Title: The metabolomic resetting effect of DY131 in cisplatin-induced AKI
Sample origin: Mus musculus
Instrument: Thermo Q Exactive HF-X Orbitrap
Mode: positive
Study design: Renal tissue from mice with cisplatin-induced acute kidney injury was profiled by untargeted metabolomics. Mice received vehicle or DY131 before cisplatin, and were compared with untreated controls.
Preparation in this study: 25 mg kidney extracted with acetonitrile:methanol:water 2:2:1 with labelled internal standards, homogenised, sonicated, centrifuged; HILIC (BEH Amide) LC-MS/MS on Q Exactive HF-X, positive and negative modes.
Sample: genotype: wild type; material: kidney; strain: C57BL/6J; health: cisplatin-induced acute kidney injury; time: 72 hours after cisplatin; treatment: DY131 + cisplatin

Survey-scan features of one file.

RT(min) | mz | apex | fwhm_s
0.65 | 792.6 | 8.7e7 | 4
0.65 | 806.6 | 7.8e7 | 5
0.65 | 810.6 | 1.6e7 | 5
0.65 | 834.6 | 1.3e7 | 4
0.65 | 830.6 | 8.8e6 | 4
0.65 | 832.6 | 8.3e6 | 4
0.65 | 790.6 | 6.4e6 | 4
0.65 | 768.6 | 5.8e6 | 5
0.65 | 766.6 | 5.1e6 | 4
0.65 | 764.6 | 2.0e6 | 5
0.65 | 774.5 | 1.8e6 | 5
0.65 | 804.5 | 1.6e6 | 6
0.65 | 778.6 | 1.5e6 | 5
0.65 | 184.1 | 1.4e6 | 4
0.65 | 772.5 | 1.1e6 | 4
0.66 | 782.6 | 3.0e7 | 7
0.66 | 780.5 | 2.9e6 | 5
0.66 | 748.5 | 1.4e6 | 7
0.66 | 750.5 | 8.9e5 | 6
0.74 | 385.3 | 3.1e6 | 5
0.74 | 884.5 | 6.8e5 | 5
0.78 | 122.1 | 5.5e6 | 10
0.78 | 337.3 | 2.0e6 | 5
0.78 | 339.3 | 8.1e5 | 5
0.81 | 104.1 | 2.6e6 | 4
0.83 | 173.1 | 6.9e5 | 5
0.84 | 134.1 | 1.0e6 | 4
0.86 | 90.1 | 1.6e6 | 5
0.86 | 175.1 | 8.0e5 | 5
0.90 | 126.1 | 4.6e5 | 25
0.93 | 108.1 | 7.9e6 | 12
0.95 | 125.1 | 7.4e6 | 13
0.95 | 316.3 | 6.0e5 | 4
0.96 | 87.1 | 6.7e5 | 12
0.98 | 111.1 | 1.3e6 | 5
0.99 | 134.1 | 5.6e6 | 5
0.99 | 288.3 | 2.3e6 | 5
1.01 | 123.1 | 5.6e8 | 4
1.01 | 164.1 | 3.6e6 | 5
1.01 | 119.1 | 2.3e6 | 4
1.01 | 744.6 | 1.3e6 | 17
1.01 | 274.3 | 1.2e6 | 4
1.01 | 80.0 | 8.5e5 | 5
1.01 | 746.6 | 6.5e5 | 16
1.01 | 756.6 | 6.4e5 | 16
1.01 | 96.0 | 4.8e5 | 5
1.02 | 758.6 | 1.9e7 | 15
1.02 | 787.6 | 2.6e6 | 17
1.02 | 120.1 | 1.3e6 | 5
1.04 | 818.6 | 8.6e6 | 10
1.04 | 760.6 | 7.4e6 | 16
1.04 | 816.6 | 5.0e6 | 13
1.04 | 734.6 | 3.9e6 | 14
1.04 | 577.5 | 2.0e6 | 5
1.04 | 854.6 | 1.5e6 | 8
1.04 | 814.6 | 1.4e6 | 7
1.04 | 732.6 | 9.5e5 | 11
1.04 | 749.5 | 6.2e5 | 40
1.04 | 878.6 | 4.9e5 | 9
1.04 | 575.5 | 4.4e5 | 3
1.05 | 834.6 | 5.1e6 | 26
1.05 | 790.6 | 2.3e6 | 27
1.07 | 792.6 | 2.9e7 | 51
1.07 | 832.6 | 3.4e6 | 33
1.07 | 830.6 | 3.3e6 | 36
1.07 | 130.1 | 1.6e6 | 4
1.07 | 774.5 | 1.3e6 | 36
1.07 | 772.5 | 6.4e5 | 35
1.07 | 246.2 | 4.5e5 | 13
1.08 | 837.6 | 4.9e5 | 67
1.19 | 128.1 | 3.9e5 | 44
1.25 | 111.1 | 9.0e6 | 41
1.25 | 804.5 | 5.9e5 | 11
1.31 | 781.6 | 6.4e5 | 8
1.33 | 110.1 | 6.6e5 | 41
1.33 | 112.1 | 4.7e5 | 40
1.36 | 147.1 | 8.4e5 | 7
1.37 | 814.6 | 7.8e5 | 21
1.40 | 282.3 | 2.8e6 | 5
1.40 | 300.3 | 2.3e6 | 4
1.41 | 153.1 | 1.2e6 | 7
1.46 | 280.3 | 1.6e6 | 5
1.46 | 298.3 | 1.4e6 | 4
1.51 | 795.6 | 8.5e5 | 13
1.51 | 161.1 | 7.3e5 | 7
1.54 | 250.1 | 3.3e6 | 9
1.58 | 298.1 | 3.6e6 | 10
1.60 | 136.1 | 1.2e6 | 14
1.66 | 140.1 | 4.0e5 | 18
1.67 | 87.1 | 7.8e5 | 7
1.75 | 778.6 | 4.5e5 | 31
1.76 | 804.5 | 5.5e5 | 33
1.79 | 725.5 | 6.0e5 | 84
1.79 | 101.1 | 4.7e5 | 80
1.81 | 781.6 | 6.4e5 | 14
1.87 | 724.5 | 1.2e6 | 86
1.90 | 770.6 | 5.5e5 | 30
1.94 | 246.2 | 4.4e5 | 18
1.96 | 756.6 | 5.3e5 | 7
1.99 | 104.1 | 4.0e5 | 6
2.05 | 764.5 | 1.1e6 | 44
2.06 | 780.5 | 1.4e6 | 77
2.11 | 128.1 | 7.3e5 | 42
2.29 | 740.5 | 2.0e6 | 45
2.31 | 756.6 | 8.3e5 | 28
2.32 | 786.6 | 6.1e6 | 48
2.34 | 758.6 | 2.6e7 | 32
2.34 | 760.6 | 1.0e7 | 33
2.34 | 744.6 | 1.8e6 | 39
2.34 | 746.6 | 9.2e5 | 35
2.34 | 741.5 | 8.7e5 | 45
2.35 | 122.1 | 6.7e5 | 23
2.41 | 742.5 | 6.3e5 | 38
2.43 | 732.6 | 1.4e6 | 28
2.43 | 762.6 | 1.3e6 | 33
2.43 | 736.6 | 9.9e5 | 25
2.49 | 734.6 | 8.8e6 | 24
2.49 | 716.5 | 4.0e5 | 21
2.50 | 150.1 | 6.3e5 | 6
2.50 | 87.1 | 6.2e5 | 29
2.50 | 706.5 | 4.6e5 | 23
2.58 | 136.1 | 6.4e5 | 25
2.58 | 137.0 | 4.5e5 | 8
2.59 | 145.0 | 1.2e6 | 9
2.59 | 204.1 | 5.4e5 | 10
2.59 | 147.0 | 4.9e5 | 5
2.61 | 128.1 | 1.2e6 | 40
2.62 | 181.0 | 9.7e5 | 21
2.62 | 385.3 | 9.1e5 | 9
2.64 | 368.4 | 8.8e5 | 6
2.64 | 170.1 | 4.5e5 | 9
2.64 | 222.1 | 3.9e5 | 22
2.65 | 878.6 | 1.9e6 | 5
2.65 | 336.1 | 8.7e5 | 4
2.65 | 864.6 | 7.0e5 | 5
2.67 | 816.6 | 1.4e7 | 7
2.67 | 366.3 | 5.4e5 | 6
2.68 | 814.6 | 4.9e6 | 5
2.68 | 854.6 | 4.8e6 | 5
2.68 | 184.1 | 7.0e5 | 6
2.70 | 774.5 | 7.9e6 | 5
2.70 | 790.6 | 6.6e6 | 9
2.70 | 772.5 | 2.9e6 | 6
2.70 | 852.6 | 5.6e5 | 5
2.71 | 818.6 | 2.8e7 | 5
2.71 | 750.5 | 2.7e6 | 7
2.71 | 752.6 | 2.0e6 | 7
2.71 | 858.6 | 5.7e5 | 5
2.73 | 834.6 | 1.7e7 | 5
2.73 | 832.6 | 1.1e7 | 6
2.73 | 748.5 | 5.0e6 | 7
2.74 | 830.6 | 1.1e7 | 6
2.76 | 792.6 | 1.1e8 | 5
2.76 | 810.6 | 2.9e7 | 5
2.76 | 724.5 | 5.2e6 | 7
2.77 | 806.6 | 1.4e8 | 4
2.77 | 778.6 | 2.4e6 | 5
2.79 | 782.6 | 9.3e7 | 5
2.80 | 768.6 | 1.4e7 | 6
2.80 | 766.5 | 1.3e7 | 4
2.80 | 780.5 | 9.5e6 | 4
2.80 | 837.6 | 1.2e6 | 4
2.80 | 726.5 | 9.9e5 | 9
2.80 | 627.5 | 9.6e5 | 5
2.80 | 625.5 | 8.3e5 | 4
2.82 | 784.6 | 4.7e7 | 5
2.82 | 786.6 | 4.0e7 | 4
2.82 | 764.5 | 7.1e6 | 4
2.82 | 623.5 | 4.0e5 | 4
2.83 | 740.5 | 1.1e7 | 4
2.83 | 599.5 | 9.2e5 | 5
2.83 | 145.0 | 8.7e5 | 4
2.83 | 700.5 | 6.0e5 | 4
2.85 | 744.6 | 9.8e6 | 6
2.85 | 746.6 | 5.3e6 | 6
2.85 | 756.6 | 5.0e6 | 6
2.86 | 758.6 | 1.5e8 | 5
2.86 | 760.6 | 5.8e7 | 5
2.86 | 184.1 | 1.7e6 | 12
2.88 | 732.6 | 9.8e6 | 4
2.88 | 742.5 | 4.4e6 | 4
2.88 | 702.5 | 6.1e5 | 7
2.88 | 601.5 | 4.6e5 | 5
2.89 | 734.6 | 6.9e7 | 4
2.89 | 730.5 | 2.5e6 | 4
2.89 | 718.6 | 1.3e6 | 6
2.89 | 199.0 | 4.5e5 | 14
2.91 | 716.5 | 3.6e6 | 4
2.91 | 720.6 | 2.0e6 | 5
2.91 | 575.5 | 4.3e5 | 5
2.92 | 706.5 | 5.2e6 | 4
2.92 | 764.6 | 1.9e6 | 6
2.92 | 692.6 | 5.8e5 | 5
2.95 | 257.1 | 6.3e5 | 6
2.97 | 111.1 | 3.2e6 | 14
2.97 | 222.1 | 1.1e6 | 9
2.97 | 122.1 | 8.1e5 | 15
2.97 | 108.1 | 7.5e5 | 10
2.97 | 87.1 | 5.5e5 | 41
2.98 | 181.0 | 2.5e6 | 12
